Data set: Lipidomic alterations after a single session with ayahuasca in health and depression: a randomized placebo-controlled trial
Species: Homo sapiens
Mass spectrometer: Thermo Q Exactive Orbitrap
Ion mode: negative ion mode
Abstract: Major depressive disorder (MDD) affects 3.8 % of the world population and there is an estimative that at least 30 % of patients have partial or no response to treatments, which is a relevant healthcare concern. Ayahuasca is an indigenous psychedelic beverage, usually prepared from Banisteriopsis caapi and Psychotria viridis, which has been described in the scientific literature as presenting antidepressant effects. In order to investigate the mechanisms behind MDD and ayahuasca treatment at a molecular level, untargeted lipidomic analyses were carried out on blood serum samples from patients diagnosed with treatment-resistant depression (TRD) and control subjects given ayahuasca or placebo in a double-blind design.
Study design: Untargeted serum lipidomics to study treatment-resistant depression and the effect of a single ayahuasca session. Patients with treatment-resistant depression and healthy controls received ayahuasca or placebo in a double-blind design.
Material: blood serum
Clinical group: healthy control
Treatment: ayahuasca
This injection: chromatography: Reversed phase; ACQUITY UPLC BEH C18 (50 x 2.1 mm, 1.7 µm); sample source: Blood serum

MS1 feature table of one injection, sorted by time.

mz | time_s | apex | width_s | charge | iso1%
234.976 | 765 | 2.5e5 | 22 | - | -
477.271 | 765 | 2.3e5 | 6 | - | -
156.991 | 765 | 2.3e5 | 12 | - | -
425.195 | 765 | 2.2e5 | 8 | - | -
489.270 | 765 | 2.2e5 | 7 | - | -
471.259 | 765 | 1.8e5 | 6 | - | -
137.061 | 765 | 1.7e5 | 7 | - | -
309.153 | 765 | 1.6e5 | 7 | - | -
397.162 | 766 | 2.7e5 | 36 | - | -
549.525 | 766 | 2.4e5 | 9 | - | -
487.290 | 766 | 1.9e5 | 9 | - | -
313.275 | 766 | 1.9e5 | 6 | - | -
453.226 | 766 | 2.3e5 | 12 | - | -
315.254 | 766 | 2.1e5 | 19 | - | -
684.597 | 767 | 2.5e5 | 19 | - | -
418.215 | 767 | 2.1e5 | 6 | - | -
269.103 | 767 | 1.9e5 | 6 | - | -
209.969 | 768 | 4.9e5 | 56 | - | -
367.153 | 768 | 4.2e5 | 27 | - | -
509.252 | 768 | 3.6e5 | 21 | - | -
369.128 | 768 | 3.6e5 | 82 | - | -
467.205 | 768 | 3.1e5 | 48 | - | -
433.244 | 768 | 2.8e5 | 27 | - | -
492.245 | 768 | 2.7e5 | 6 | - | -
403.270 | 768 | 2.5e5 | 9 | - | -
445.208 | 768 | 2.5e5 | 4 | - | -
130.992 | 768 | 2.4e5 | 4 | - | -
539.345 | 768 | 2.3e5 | 3 | - | -
231.124 | 768 | 2.3e5 | 14 | - | -
112.077 | 768 | 2.2e5 | 7 | - | -
387.239 | 768 | 2.2e5 | 10 | - | -
287.045 | 768 | 2.0e5 | 7 | - | -
293.116 | 768 | 1.8e5 | 5 | - | -
413.254 | 768 | 1.6e5 | 5 | - | -
337.142 | 769 | 3.0e5 | 43 | - | -
381.374 | 769 | 2.4e5 | 8 | - | -
459.327 | 769 | 2.3e5 | 10 | - | -
391.153 | 769 | 2.3e5 | 20 | - | -
214.108 | 769 | 2.1e5 | 27 | - | -
422.302 | 769 | 1.9e5 | 4 | - | -
